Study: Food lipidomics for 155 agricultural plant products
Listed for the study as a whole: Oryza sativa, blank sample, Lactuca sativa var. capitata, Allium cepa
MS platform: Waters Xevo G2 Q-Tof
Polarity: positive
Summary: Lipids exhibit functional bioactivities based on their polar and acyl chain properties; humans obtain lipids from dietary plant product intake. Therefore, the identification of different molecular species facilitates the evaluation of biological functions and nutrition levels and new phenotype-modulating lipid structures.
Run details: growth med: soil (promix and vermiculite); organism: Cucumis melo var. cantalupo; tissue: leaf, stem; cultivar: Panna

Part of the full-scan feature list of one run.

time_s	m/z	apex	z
566	1360.261	4.1e2	-
566	207.159	4.1e2	-
566	724.660	4.0e2	-
566	1331.218	3.9e2	-
566	714.505	1.1e3	-
566	859.812	5.3e2	-
566	717.454	4.8e2	-
566	945.862	3.4e2	-
566	894.534	8.6e2	-
566	142.121	5.5e2	-
566	411.387	3.7e2	-
566	231.204	3.6e2	-
567	546.508	9.6e2	-
567	683.646	5.7e2	-
567	845.800	4.2e2	-
567	858.804	4.0e2	-
567	205.199	3.6e2	-
567	726.711	9.4e2	1
567	758.582	6.4e2	-
567	714.479	4.3e2	-
567	909.659	3.6e2	-
567	844.775	1.4e3	-
567	894.551	7.0e2	-
567	931.844	5.5e2	-
567	782.761	5.1e2	-
567	1347.268	5.1e2	1
567	870.806	4.3e2	-
567	1330.238	3.6e2	-
567	427.385	3.6e2	-
567	183.152	6.3e2	-
567	716.523	4.5e2	-
567	167.034	3.7e2	-
567	886.838	3.6e2	-
567	835.738	3.6e2	-
568	823.761	3.4e2	-
568	613.570	3.4e2	-
568	696.653	3.4e2	-
568	871.800	1.2e3	-
568	682.647	7.6e2	-
568	906.857	3.9e2	-
568	147.928	1.3e3	-
568	946.867	5.4e2	-
568	723.677	3.7e2	-
568	900.827	3.6e2	-
569	921.639	8.3e2	1
569	844.794	6.2e2	-
569	369.348	5.2e2	-
569	838.818	1.4e3	1
569	1006.887	9.5e2	1
569	188.959	9.2e2	-
569	690.504	8.1e2	-
569	833.765	6.2e2	-
569	981.886	4.4e2	-
569	768.727	4.4e2	-
569	872.816	1.3e3	1
569	872.780	7.4e2	-
569	867.819	3.5e2	-
569	894.537	8.9e2	-
569	919.647	6.7e2	1
569	858.803	6.0e2	-
569	369.354	5.1e2	-
569	199.172	4.5e2	-
569	695.460	4.0e2	-
570	219.177	3.5e2	-
570	980.862	1.1e3	1
570	833.788	5.3e2	-
570	1468.410	5.0e2	-
570	758.556	4.3e2	1
570	536.427	1.3e3	-
570	866.812	7.8e2	-
570	125.107	7.4e2	-
570	392.284	5.0e2	-
570	819.789	3.9e2	-
570	158.155	3.8e2	-
570	922.676	3.6e2	-
570	872.802	1.2e3	-
570	682.652	4.4e2	-
571	170.130	1.3e3	-
571	537.448	4.4e2	-
571	1007.866	3.8e2	-
571	872.587	6.4e2	-
571	931.841	5.4e2	-
571	714.477	3.8e2	-
571	824.768	3.6e2	-
571	779.544	3.6e2	-
571	301.213	3.4e2	-
572	190.959	8.4e2	-
572	1465.410	7.5e2	-
572	846.803	6.1e2	-
572	279.157	4.0e2	-
572	892.528	4.0e2	-
572	167.036	3.8e2	-
572	151.123	6.6e2	-
572	155.119	5.8e2	-
572	392.278	5.6e2	-
573	1465.372	9.7e2	-
573	888.818	4.0e2	-
573	285.254	3.8e2	-
573	147.929	1.0e3	-
573	859.805	1.6e3	-
573	1466.418	1.3e3	1
573	710.470	7.8e2	-
573	410.373	6.5e2	-
573	823.728	6.0e2	-
573	1432.388	4.8e2	-
573	562.520	4.8e2	-
573	197.161	4.1e2	-
573	907.653	3.8e2	-
573	792.556	3.7e2	-
573	153.136	3.5e2	-
573	860.826	1.5e3	-
573	537.435	5.6e2	-
573	757.557	4.0e2	-
574	712.498	6.8e2	-
574	862.823	4.4e2	-
574	892.819	4.3e2	-
575	301.214	4.8e2	-
575	778.534	4.6e2	-
575	756.555	7.4e2	-
575	547.511	5.1e2	-
575	1468.477	4.9e2	-
575	831.767	4.4e2	-
575	537.443	4.1e2	-
575	931.817	3.9e2	-
575	151.126	3.4e2	-
575	392.291	5.2e2	-
575	1468.403	1.2e3	-
575	536.432	1.0e3	-
575	756.534	7.9e2	-
575	861.798	5.9e2	-
576	859.794	8.9e2	-
576	1465.406	6.8e2	-
576	871.570	1.4e3	-
576	894.554	6.0e2	-
576	1465.430	5.5e2	-
576	129.104	5.4e2	-
576	932.849	4.4e2	-
576	1431.402	3.7e2	-
576	207.158	3.7e2	-
576	824.761	3.3e2	-
576	818.764	6.6e2	-
576	188.951	4.0e2	-
576	170.133	1.3e3	-
576	149.024	9.6e2	-
576	392.286	4.9e2	-
576	562.541	3.6e2	-
577	872.574	1.1e3	-
577	712.487	8.2e2	-
577	664.696	1.0e3	-
577	693.438	4.5e2	-
577	758.558	3.3e2	-
577	387.400	3.7e2	-
577	125.102	3.4e2	-
577	1366.421	3.4e2	1
578	857.717	6.4e2	-
578	1007.880	4.2e2	-
578	931.842	9.4e2	-
578	758.582	4.3e2	-
578	450.348	4.1e2	-
578	873.582	4.0e2	-
578	219.173	3.7e2	-
578	386.400	1.5e3	-
578	956.868	8.3e2	-
578	710.474	6.9e2	-
578	156.140	4.2e2	-
578	972.887	4.0e2	-
578	895.559	3.4e2	-
579	690.501	8.8e2	-
579	207.162	5.1e2	-
579	713.484	5.1e2	-
579	155.112	4.9e2	-
579	893.810	4.8e2	-
579	665.698	4.2e2	-
579	881.826	3.4e2	-
579	712.476	6.9e2	-
579	410.385	6.8e2	-
579	142.124	3.9e2	-
579	151.124	6.1e2	-
579	665.682	4.0e2	-
579	137.107	4.6e2	-
579	1008.877	4.3e2	-
579	693.451	3.6e2	-
580	716.512	4.2e2	-
580	241.210	3.4e2	-
580	157.132	3.4e2	-
580	427.377	1.2e3	-
580	1022.860	7.7e2	-
580	410.391	4.2e2	-
580	956.851	1.0e3	1
580	279.159	6.5e2	-
580	125.108	5.9e2	-
580	689.503	4.3e2	-
580	717.444	3.5e2	-
581	894.548	8.1e2	-
581	894.520	5.4e2	-
581	714.506	5.3e2	-
581	693.429	4.1e2	-
581	782.557	3.8e2	-
581	301.224	3.8e2	-
581	1007.927	3.6e2	-
581	1429.394	3.5e2	-
581	1427.349	7.7e2	-
581	758.570	5.3e2	-
581	338.344	4.9e2	-
581	427.370	4.5e2	-
581	873.572	3.8e2	-
581	167.033	3.4e2	-
581	409.383	1.3e3	-
581	171.150	9.7e2	-
581	183.152	7.0e2	-
581	892.529	6.9e2	-
581	537.437	6.5e2	-
581	756.545	6.1e2	-
581	139.124	6.0e2	-
581	856.805	5.8e2	-
581	871.564	1.5e3	-
581	155.111	7.5e2	-
581	756.566	6.1e2	-
581	1023.840	5.7e2	-
581	1035.886	5.4e2	-
581	907.508	4.8e2	1
581	858.776	3.4e2	-
582	128.109	8.2e2	-
582	183.148	7.8e2	-
582	392.287	5.3e2	-
582	1425.355	6.2e2	-
582	137.110	3.5e2	-
583	537.452	6.6e2	-
583	1425.416	5.2e2	-
583	711.482	4.1e2	-
584	881.823	9.2e2	-
584	1109.738	6.1e2	-
584	167.036	5.0e2	-
584	1110.762	4.9e2	-
584	279.157	4.3e2	-
584	922.859	4.1e2	-
585	880.832	1.3e3	-
585	1111.755	8.1e2	-
585	1025.819	6.8e2	-
585	301.210	5.0e2	-
585	142.124	3.9e2	-
585	1109.774	3.9e2	-
585	747.604	1.7e3	1
585	170.134	9.5e2	-
585	536.440	6.8e2	-
585	748.623	5.6e2	-
585	207.154	4.2e2	-
586	1048.905	1.7e3	-
586	1046.888	1.1e3	-
586	536.431	1.0e3	-
586	128.106	9.3e2	-
586	1090.919	9.0e2	1
586	129.101	4.8e2	-
586	1050.909	4.5e2	-
587	906.843	6.2e2	-
587	1112.738	6.0e2	-
587	1076.960	6.0e2	-
587	1136.974	5.9e2	-
587	892.544	4.5e2	-
587	1088.946	4.2e2	-
587	671.477	3.6e2	-
587	1049.885	7.2e2	-
587	1137.951	6.4e2	-
587	1025.832	6.3e2	-
587	427.386	6.2e2	-
587	155.119	5.6e2	-
587	881.839	4.2e2	-
587	907.518	3.4e2	-
588	908.823	1.1e3	-
588	780.543	5.9e2	1
588	983.881	8.2e2	-
588	1111.732	6.5e2	-
588	1047.862	6.1e2	-
588	1035.911	4.5e2	-
588	248.171	3.5e2	-
589	1047.909	8.8e2	-
589	536.411	6.4e2	-
589	907.848	5.3e2	1
589	858.803	5.0e2	-
589	199.168	4.5e2	-
589	749.588	3.9e2	-
590	190.958	8.3e2	-
590	758.561	4.5e2	-
590	171.131	3.7e2	-
590	170.130	1.2e3	-
591	1047.893	7.9e2	-
591	768.728	5.6e2	-
591	895.555	4.6e2	-
591	165.141	4.4e2	-
591	155.123	7.0e2	-
591	537.434	5.1e2	-
591	1024.889	3.8e2	1
591	1498.411	9.2e2	-
591	128.110	6.8e2	-
591	1088.923	4.2e2	-
591	301.215	4.1e2	-
591	908.523	3.4e2	-
591	155.118	4.8e2	-
591	894.542	4.6e2	-
592	892.551	6.3e2	-
592	758.579	4.2e2	-
592	1048.895	1.2e3	1
592	756.553	8.2e2	-
592	536.426	7.7e2	-
592	688.474	7.6e2	-
592	129.103	6.2e2	-
592	1504.413	4.3e2	-
592	768.743	7.9e2	-
592	714.494	9.5e2	-
592	1062.892	6.1e2	-
592	1428.969	4.6e2	1
592	712.469	4.4e2	-
593	114.092	8.1e2	-
593	129.101	4.2e2	-
593	199.172	4.2e2	-
593	392.292	5.1e2	-
593	780.554	3.7e2	-
593	710.478	4.7e2	-
593	695.462	3.3e2	-
593	149.026	7.9e2	-
593	147.929	7.3e2	-
594	768.731	4.7e2	-
594	137.107	4.5e2	-
594	149.024	9.9e2	-
594	170.152	4.0e2	-
594	892.530	3.8e2	-
594	188.957	8.5e2	-
594	171.151	5.6e2	-
594	769.744	5.5e2	-
594	690.484	4.6e2	-
594	711.470	3.3e2	-
595	758.579	4.1e2	-
595	197.164	3.4e2	-
595	1541.444	1.0e3	1
595	1543.407	9.6e2	1
595	888.860	3.5e2	-
595	939.848	5.6e2	-
595	158.153	5.2e2	-
595	693.432	3.6e2	-
595	712.499	5.0e2	-
595	131.107	4.8e2	-
595	1539.440	4.4e2	-
595	207.155	3.4e2	-
596	1504.404	1.8e3	1
596	847.810	9.8e2	-
596	1540.385	4.9e2	-
596	907.512	4.5e2	-
596	934.880	4.4e2	-
596	847.798	1.3e3	-
596	872.570	7.7e2	-
596	1539.407	5.7e2	-
596	142.125	3.8e2	-
596	450.362	3.5e2	-
596	1020.882	1.3e3	-
596	190.959	1.2e3	-
596	1539.462	6.7e2	-
596	712.509	5.2e2	-
596	279.158	4.4e2	-
596	1012.971	3.4e2	-
596	1505.386	8.5e2	-
596	894.849	6.2e2	-
596	545.507	4.8e2	1
596	1544.472	3.4e2	-
596	156.139	3.4e2	-
597	1021.871	1.0e3	-
597	151.123	5.8e2	-
597	908.523	4.2e2	1
597	932.854	1.5e3	1
597	778.523	5.8e2	-
597	714.512	5.1e2	-
597	987.714	4.3e2	-
597	927.879	4.1e2	-
597	155.112	3.4e2	-
597	688.491	1.7e3	-
597	1540.443	9.6e2	1
597	1543.418	8.6e2	-
597	895.842	6.3e2	-
597	427.378	5.4e2	-
597	848.807	4.1e2	-
597	778.550	3.9e2	1
597	694.461	3.6e2	-
597	219.177	3.3e2	-
597	846.802	1.4e3	-
597	989.703	7.9e2	-
597	171.148	5.0e2	-
597	537.443	5.0e2	-
597	695.463	5.0e2	-
597	207.160	4.3e2	-
598	947.668	9.5e2	-
598	949.649	6.0e2	-
598	756.513	4.1e2	-
598	711.475	4.1e2	-
598	156.116	4.0e2	-
598	988.721	3.9e2	-
598	766.646	3.3e2	-
598	871.566	1.5e3	-
598	758.569	6.9e2	-
598	118.087	3.5e2	-
598	1022.906	4.0e2	-
599	188.961	1.0e3	-
